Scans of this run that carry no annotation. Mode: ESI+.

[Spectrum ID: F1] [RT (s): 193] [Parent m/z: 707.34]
- (192.10, 9)
- (217.16, 7)
- (234.07, 8)
- (309.11, 7)
- (323.22, 8)
- (324.19, 6)
- (418.73, 7)
- (461.89, 8)
- (472.03, 7)
- (481.28, 7)
- (519.92, 10)
- (530.82, 9)
- (539.91, 6)
- (569.14, 8)
- (587.73, 10)
- (590.29, 4)
- (639.27, 7)
- (649.34, 6)
- (659.79, 7)
- (661.39, 7)
- (662.37, 7)
- (673.45, 5)
- (690.67, 6)
- (705.48, 11)
- (707.43, 100)

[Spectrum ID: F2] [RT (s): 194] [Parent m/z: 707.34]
- (206.15, 7)
- (240.06, 9)
- (246.37, 7)
- (306.22, 7)
- (333.10, 8)
- (340.25, 7)
- (370.02, 9)
- (450.07, 6)
- (450.21, 7)
- (457.71, 7)
- (499.20, 7)
- (505.84, 8)
- (526.19, 12)
- (537.26, 7)
- (590.32, 5)
- (593.89, 7)
- (608.33, 7)
- (624.82, 10)
- (626.32, 7)
- (632.82, 9)
- (633.03, 9)
- (639.82, 7)
- (649.35, 7)
- (650.36, 10)
- (679.34, 7)
- (707.43, 100)
- (707.54, 6)

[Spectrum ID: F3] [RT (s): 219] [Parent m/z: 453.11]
- (131.52, 3)
- (159.50, 3)
- (177.10, 2)
- (188.43, 3)
- (203.06, 3)
- (221.83, 4)
- (288.93, 4)
- (299.10, 3)
- (303.17, 3)
- (308.92, 3)
- (312.19, 3)
- (338.08, 2)
- (372.65, 3)
- (375.10, 2)
- (395.39, 3)
- (410.38, 3)
- (415.19, 3)
- (416.18, 5)
- (438.88, 3)
- (450.26, 3)
- (451.25, 3)
- (453.02, 3)
- (453.08, 4)
- (453.17, 100)
- (453.26, 3)
- (453.36, 4)

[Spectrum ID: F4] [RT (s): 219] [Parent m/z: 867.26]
- (106.25, 1)
- (106.77, 1)
- (229.59, 1)
- (237.09, 2)
- (246.60, 1)
- (289.46, 2)
- (309.59, 2)
- (356.88, 2)
- (407.99, 2)
- (423.12, 1)
- (429.14, 2)
- (434.23, 1)
- (451.95, 1)
- (452.22, 1)
- (452.84, 1)
- (453.04, 1)
- (453.17, 100)
- (454.17, 29)
- (455.17, 17)
- (456.17, 2)
- (457.18, 1)
- (527.15, 2)
- (615.35, 2)
- (679.98, 2)
- (763.78, 2)
- (767.34, 2)
- (773.79, 2)
- (786.02, 1)

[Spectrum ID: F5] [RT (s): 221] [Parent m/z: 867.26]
- (428.14, 1)
- (437.19, 1)
- (438.19, 1)
- (453.09, 2)
- (453.17, 100)
- (454.17, 30)
- (455.17, 16)
- (456.17, 2)
- (457.17, 1)

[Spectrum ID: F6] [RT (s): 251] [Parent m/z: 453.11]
- (106.46, 5)
- (162.97, 4)
- (209.07, 4)
- (232.93, 4)
- (233.16, 4)
- (242.34, 4)
- (272.55, 5)
- (291.12, 4)
- (297.65, 5)
- (316.75, 5)
- (336.89, 4)
- (360.91, 4)
- (362.21, 4)
- (377.91, 4)
- (387.08, 5)
- (390.69, 4)
- (390.98, 4)
- (410.15, 4)
- (414.09, 5)
- (417.97, 5)
- (419.92, 6)
- (435.32, 4)
- (437.10, 4)
- (448.14, 5)
- (451.15, 6)
- (451.21, 5)
- (452.99, 4)
- (453.17, 100)

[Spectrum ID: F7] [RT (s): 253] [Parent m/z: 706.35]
- (158.96, 5)
- (216.96, 5)
- (336.22, 5)
- (340.11, 4)
- (350.22, 6)
- (351.21, 5)
- (386.24, 4)
- (419.23, 16)
- (429.30, 4)
- (430.93, 4)
- (462.32, 5)
- (506.14, 4)
- (508.29, 4)
- (513.34, 4)
- (536.82, 5)
- (599.88, 4)
- (611.88, 4)
- (616.65, 4)
- (619.41, 8)
- (620.42, 5)
- (623.62, 5)
- (626.40, 5)
- (630.28, 4)
- (662.46, 7)
- (663.45, 7)
- (685.78, 4)
- (700.02, 4)
- (706.44, 100)

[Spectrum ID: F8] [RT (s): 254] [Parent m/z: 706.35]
- (148.04, 6)
- (158.97, 8)
- (174.41, 7)
- (201.15, 7)
- (226.95, 7)
- (278.05, 6)
- (297.18, 8)
- (386.28, 7)
- (419.24, 6)
- (420.25, 9)
- (420.51, 6)
- (428.28, 6)
- (437.19, 6)
- (446.26, 7)
- (462.27, 6)
- (508.24, 6)
- (558.90, 7)
- (590.81, 6)
- (601.46, 6)
- (619.42, 6)
- (642.93, 6)
- (660.88, 6)
- (662.46, 13)
- (663.44, 12)
- (663.53, 8)
- (670.86, 9)
- (680.45, 7)
- (706.44, 100)

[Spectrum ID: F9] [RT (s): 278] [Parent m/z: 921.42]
- (286.07, 35)
- (287.96, 36)
- (297.82, 35)
- (343.13, 55)
- (357.18, 39)
- (478.08, 48)
- (543.83, 46)
- (565.96, 41)
- (586.38, 37)
- (677.99, 27)
- (683.06, 41)
- (782.77, 35)
- (790.98, 40)
- (806.99, 46)
- (921.54, 100)

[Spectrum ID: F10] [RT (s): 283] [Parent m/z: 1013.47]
- (126.95, 6)
- (364.17, 6)
- (385.23, 6)
- (441.38, 6)
- (451.04, 6)
- (556.90, 8)
- (558.27, 6)
- (558.77, 7)
- (752.74, 6)
- (753.40, 6)
- (757.72, 6)
- (767.02, 6)
- (778.26, 6)
- (866.76, 6)
- (882.75, 7)
- (887.46, 6)
- (919.64, 6)
- (924.01, 6)
- (930.79, 6)
- (931.80, 8)
- (934.43, 7)
- (940.24, 7)
- (941.94, 6)
- (944.01, 6)
- (955.53, 7)
- (965.25, 6)
- (988.35, 7)
- (1013.60, 100)

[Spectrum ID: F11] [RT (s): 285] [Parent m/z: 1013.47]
- (101.01, 6)
- (270.11, 6)
- (339.22, 7)
- (357.15, 7)
- (403.23, 6)
- (428.09, 6)
- (598.38, 8)
- (687.05, 9)
- (740.95, 8)
- (779.86, 8)
- (849.19, 8)
- (852.96, 4)
- (869.35, 6)
- (887.02, 8)
- (910.99, 6)
- (911.49, 6)
- (912.52, 6)
- (914.22, 8)
- (926.46, 9)
- (927.70, 8)
- (930.17, 7)
- (936.69, 7)
- (937.87, 6)
- (937.99, 6)
- (943.99, 6)
- (945.99, 6)
- (960.39, 6)
- (1013.60, 100)

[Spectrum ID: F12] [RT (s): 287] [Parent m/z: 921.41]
- (175.95, 53)
- (357.15, 81)
- (392.30, 51)
- (451.96, 45)
- (635.06, 56)
- (640.04, 58)
- (677.59, 46)
- (699.21, 54)
- (713.20, 45)
- (732.96, 46)
- (789.99, 72)
- (795.91, 51)
- (807.92, 46)
- (826.28, 51)
- (829.71, 33)
- (847.38, 54)
- (858.59, 56)
- (867.73, 46)
- (870.28, 49)
- (905.46, 62)
- (917.49, 55)
- (921.55, 100)

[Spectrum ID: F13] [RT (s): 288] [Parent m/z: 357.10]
- (129.10, 6)
- (135.07, 7)
- (177.04, 6)
- (211.91, 7)
- (220.18, 6)
- (220.94, 9)
- (233.94, 7)
- (245.81, 6)
- (285.15, 6)
- (288.92, 13)
- (295.17, 6)
- (308.25, 6)
- (308.80, 6)
- (308.84, 6)
- (313.18, 9)
- (314.02, 6)
- (326.12, 7)
- (326.92, 6)
- (331.19, 6)
- (332.21, 15)
- (335.29, 6)
- (339.55, 6)
- (340.93, 6)
- (353.57, 7)
- (353.70, 8)
- (355.17, 7)
- (355.32, 6)
- (357.15, 100)

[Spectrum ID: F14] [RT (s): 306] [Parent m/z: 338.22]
- (122.05, 5)
- (225.92, 5)
- (227.92, 5)
- (236.58, 6)
- (259.28, 5)
- (260.65, 7)
- (267.27, 8)
- (279.95, 8)
- (284.92, 7)
- (285.94, 6)
- (286.50, 6)
- (289.90, 5)
- (292.59, 5)
- (293.07, 6)
- (294.97, 7)
- (297.93, 6)
- (299.16, 6)
- (319.18, 5)
- (335.68, 6)
- (336.26, 7)
- (338.15, 6)
- (338.24, 11)
- (338.27, 100)

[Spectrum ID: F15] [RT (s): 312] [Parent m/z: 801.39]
- (135.00, 7)
- (135.06, 7)
- (149.08, 8)
- (158.97, 6)
- (226.95, 9)
- (243.94, 8)
- (288.92, 7)
- (294.93, 8)
- (315.19, 7)
- (338.27, 8)
- (353.94, 7)
- (365.91, 6)
- (391.19, 6)
- (431.37, 7)
- (451.17, 11)
- (536.82, 7)
- (545.84, 7)
- (553.09, 7)
- (655.36, 7)
- (677.35, 7)
- (687.76, 7)
- (699.41, 7)
- (717.47, 8)
- (725.82, 7)
- (727.83, 7)
- (728.66, 7)
- (733.94, 7)
- (801.50, 100)

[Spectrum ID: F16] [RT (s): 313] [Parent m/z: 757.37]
- (129.05, 5)
- (158.96, 5)
- (186.15, 10)
- (188.05, 14)
- (205.09, 6)
- (206.09, 6)
- (226.95, 9)
- (243.96, 7)
- (343.22, 6)
- (451.95, 7)
- (468.75, 5)
- (486.87, 5)
- (532.33, 6)
- (582.37, 5)
- (609.85, 5)
- (618.74, 6)
- (635.30, 5)
- (649.91, 5)
- (670.07, 5)
- (682.09, 5)
- (691.02, 7)
- (695.26, 6)
- (703.33, 6)
- (713.14, 5)
- (713.55, 6)
- (723.44, 5)
- (753.51, 13)
- (757.47, 100)

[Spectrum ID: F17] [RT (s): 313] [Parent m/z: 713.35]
- (135.07, 6)
- (185.08, 5)
- (234.15, 10)
- (294.94, 6)
- (308.89, 7)
- (371.16, 6)
- (430.91, 7)
- (524.93, 7)
- (569.48, 6)
- (613.96, 6)
- (619.99, 6)
- (629.87, 7)
- (630.27, 5)
- (630.37, 5)
- (709.47, 6)
- (713.20, 5)
- (713.44, 100)

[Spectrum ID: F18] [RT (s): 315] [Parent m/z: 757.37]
- (158.97, 5)
- (188.05, 6)
- (189.06, 6)
- (190.06, 6)
- (243.94, 6)
- (292.20, 8)
- (350.90, 6)
- (358.18, 6)
- (437.14, 6)
- (439.20, 6)
- (525.03, 5)
- (532.98, 8)
- (540.09, 5)
- (548.75, 5)
- (559.34, 5)
- (560.34, 8)
- (574.38, 6)
- (601.29, 6)
- (601.91, 7)
- (669.40, 7)
- (676.17, 5)
- (682.76, 8)
- (689.83, 6)
- (723.43, 6)
- (732.08, 6)
- (753.50, 5)
- (757.07, 7)
- (757.47, 100)

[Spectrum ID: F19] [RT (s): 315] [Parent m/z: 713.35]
- (136.94, 5)
- (218.91, 6)
- (220.94, 5)
- (265.89, 5)
- (292.89, 6)
- (304.89, 5)
- (304.99, 6)
- (362.88, 7)
- (371.82, 7)
- (449.62, 7)
- (486.85, 5)
- (493.13, 5)
- (512.14, 5)
- (542.88, 5)
- (586.72, 7)
- (602.74, 6)
- (602.81, 5)
- (604.36, 5)
- (604.40, 5)
- (641.35, 6)
- (641.79, 5)
- (643.13, 5)
- (664.82, 4)
- (672.01, 5)
- (713.44, 100)
- (713.74, 4)

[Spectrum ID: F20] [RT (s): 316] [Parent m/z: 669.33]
- (128.96, 3)
- (135.05, 4)
- (169.08, 4)
- (172.99, 4)
- (199.10, 3)
- (226.96, 3)
- (233.19, 3)
- (288.92, 7)
- (332.19, 3)
- (347.20, 3)
- (381.94, 3)
- (400.77, 4)
- (430.92, 3)
- (462.49, 3)
- (478.64, 3)
- (497.88, 3)
- (499.84, 4)
- (516.83, 3)
- (526.31, 4)
- (532.80, 4)
- (595.85, 3)
- (642.78, 3)
- (646.44, 4)
- (656.80, 4)
- (665.44, 3)
- (669.07, 3)
- (669.29, 4)
- (669.42, 100)

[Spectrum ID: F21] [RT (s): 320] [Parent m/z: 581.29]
- (113.06, 3)
- (165.09, 2)
- (214.12, 2)
- (215.09, 2)
- (263.14, 2)
- (280.00, 3)
- (286.03, 2)
- (343.09, 3)
- (345.10, 2)
- (362.93, 3)
- (371.16, 2)
- (397.19, 2)
- (407.44, 3)
- (418.23, 2)
- (458.04, 3)
- (468.81, 2)
- (472.95, 3)
- (484.79, 3)
- (485.32, 3)
- (488.86, 2)
- (514.03, 3)
- (516.16, 3)
- (529.40, 2)
- (538.23, 3)
- (557.09, 3)
- (578.40, 2)
- (581.09, 3)
- (581.36, 100)

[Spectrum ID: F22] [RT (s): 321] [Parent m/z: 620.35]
- (159.12, 25)
- (229.68, 21)
- (234.20, 26)
- (259.94, 27)
- (377.02, 29)
- (471.14, 21)
- (507.13, 34)
- (519.30, 28)
- (529.89, 21)
- (531.83, 23)
- (539.52, 21)
- (547.83, 23)
- (577.12, 19)
- (579.65, 23)
- (603.43, 22)
- (604.41, 44)
- (620.43, 100)

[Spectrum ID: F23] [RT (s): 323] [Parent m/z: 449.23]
- (128.96, 3)
- (184.92, 3)
- (220.13, 3)
- (226.95, 3)
- (249.90, 4)
- (251.13, 3)
- (284.52, 3)
- (285.60, 4)
- (288.36, 3)
- (304.39, 3)
- (318.86, 3)
- (338.27, 7)
- (353.51, 3)
- (365.14, 3)
- (373.17, 3)
- (383.16, 4)
- (386.58, 3)
- (392.76, 3)
- (393.97, 3)
- (398.48, 3)
- (426.14, 3)
- (428.83, 4)
- (429.15, 3)
- (430.19, 4)
- (433.14, 4)
- (447.20, 3)
- (448.94, 4)
- (449.29, 100)

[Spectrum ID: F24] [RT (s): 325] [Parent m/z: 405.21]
- (76.54, 6)
- (135.03, 4)
- (135.08, 6)
- (165.42, 5)
- (171.06, 5)
- (172.07, 4)
- (185.09, 4)
- (188.06, 4)
- (188.94, 5)
- (220.93, 4)
- (223.33, 4)
- (236.88, 5)
- (250.93, 5)
- (273.98, 5)
- (278.18, 4)
- (292.14, 7)
- (293.14, 7)
- (293.23, 5)
- (295.78, 4)
- (301.90, 4)
- (304.14, 4)
- (312.74, 6)
- (323.94, 4)
- (326.91, 5)
- (357.23, 5)
- (358.19, 4)
- (405.18, 9)
- (405.26, 100)

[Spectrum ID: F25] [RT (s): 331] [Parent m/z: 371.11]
- (61.02, 5)
- (115.06, 6)
- (131.08, 5)
- (154.13, 6)
- (160.54, 6)
- (204.65, 8)
- (214.91, 5)
- (254.09, 5)
- (274.07, 6)
- (282.27, 6)
- (283.92, 6)
- (288.92, 6)
- (293.21, 6)
- (295.20, 7)
- (302.55, 8)
- (310.94, 5)
- (315.94, 5)
- (319.35, 7)
- (327.15, 6)
- (327.20, 5)
- (327.26, 7)
- (329.20, 7)
- (340.27, 6)
- (345.16, 5)
- (345.23, 12)
- (369.25, 7)
- (369.33, 6)
- (371.16, 100)

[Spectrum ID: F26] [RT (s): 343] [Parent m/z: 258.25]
- (45.58, 6)
- (117.79, 6)
- (125.10, 6)
- (130.91, 6)
- (139.11, 5)
- (149.13, 5)
- (156.14, 5)
- (164.71, 5)
- (182.07, 5)
- (193.94, 6)
- (195.68, 6)
- (203.18, 4)
- (204.05, 6)
- (215.45, 5)
- (232.93, 7)
- (237.60, 7)
- (239.08, 5)
- (239.13, 5)
- (239.55, 8)
- (240.26, 11)
- (248.30, 4)
- (255.35, 6)
- (256.13, 7)
- (256.24, 6)
- (256.27, 10)
- (256.30, 34)
- (258.17, 6)
- (258.28, 100)

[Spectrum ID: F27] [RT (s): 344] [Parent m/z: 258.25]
- (84.74, 4)
- (91.34, 5)
- (100.44, 5)
- (105.04, 5)
- (111.12, 6)
- (163.14, 6)
- (165.58, 5)
- (181.13, 5)
- (189.76, 5)
- (190.18, 4)
- (196.14, 5)
- (216.06, 5)
- (217.09, 4)
- (217.13, 4)
- (220.86, 5)
- (224.96, 5)
- (233.05, 5)
- (234.96, 7)
- (235.20, 4)
- (246.83, 4)
- (256.19, 5)
- (256.26, 11)
- (256.30, 34)
- (258.12, 6)
- (258.18, 4)
- (258.28, 100)
- (258.35, 4)

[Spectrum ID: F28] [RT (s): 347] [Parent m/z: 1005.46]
- (226.95, 4)
- (247.11, 4)
- (299.97, 5)
- (308.93, 4)
- (348.90, 4)
- (430.27, 4)
- (455.77, 7)
- (473.38, 5)
- (545.87, 4)
- (573.07, 4)
- (600.84, 5)
- (623.08, 4)
- (829.12, 4)
- (839.95, 4)
- (840.72, 4)
- (869.94, 5)
- (884.58, 4)
- (912.12, 5)
- (913.22, 5)
- (919.55, 4)
- (933.32, 4)
- (941.66, 4)
- (951.41, 4)
- (955.42, 4)
- (964.27, 5)
- (971.53, 4)
- (1005.23, 4)
- (1005.60, 100)

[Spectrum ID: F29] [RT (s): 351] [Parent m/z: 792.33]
- (148.00, 3)
- (158.97, 3)
- (162.02, 3)
- (221.16, 3)
- (222.44, 3)
- (227.96, 2)
- (263.13, 3)
- (287.17, 2)
- (302.90, 2)
- (346.89, 2)
- (365.71, 3)
- (401.28, 3)
- (439.15, 3)
- (549.29, 4)
- (556.86, 2)
- (577.29, 3)
- (581.31, 8)
- (582.30, 3)
- (609.79, 3)
- (641.76, 3)
- (648.78, 3)
- (681.78, 3)
- (689.86, 2)
- (776.71, 2)
- (790.17, 3)
- (792.34, 3)
- (792.43, 100)
- (792.57, 3)

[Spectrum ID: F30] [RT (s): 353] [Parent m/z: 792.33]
- (136.97, 3)
- (163.03, 4)
- (226.94, 5)
- (331.38, 3)
- (372.19, 3)
- (375.98, 3)
- (391.15, 3)
- (430.94, 3)
- (549.28, 4)
- (551.28, 5)
- (581.31, 4)
- (593.28, 3)
- (653.11, 4)
- (660.11, 3)
- (666.92, 3)
- (671.28, 4)
- (676.86, 3)
- (695.98, 3)
- (698.97, 3)
- (701.95, 3)
- (707.43, 3)
- (715.89, 3)
- (723.89, 3)
- (729.22, 3)
- (770.88, 3)
- (792.33, 4)
- (792.43, 100)
- (792.68, 3)

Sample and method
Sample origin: Cyanobacteria
Mass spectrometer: maXis
Preparation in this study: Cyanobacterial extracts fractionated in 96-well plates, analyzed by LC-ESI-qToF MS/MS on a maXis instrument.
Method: LC-ESI-qToF MS/MS, maXis
Study: Cyanobacteria
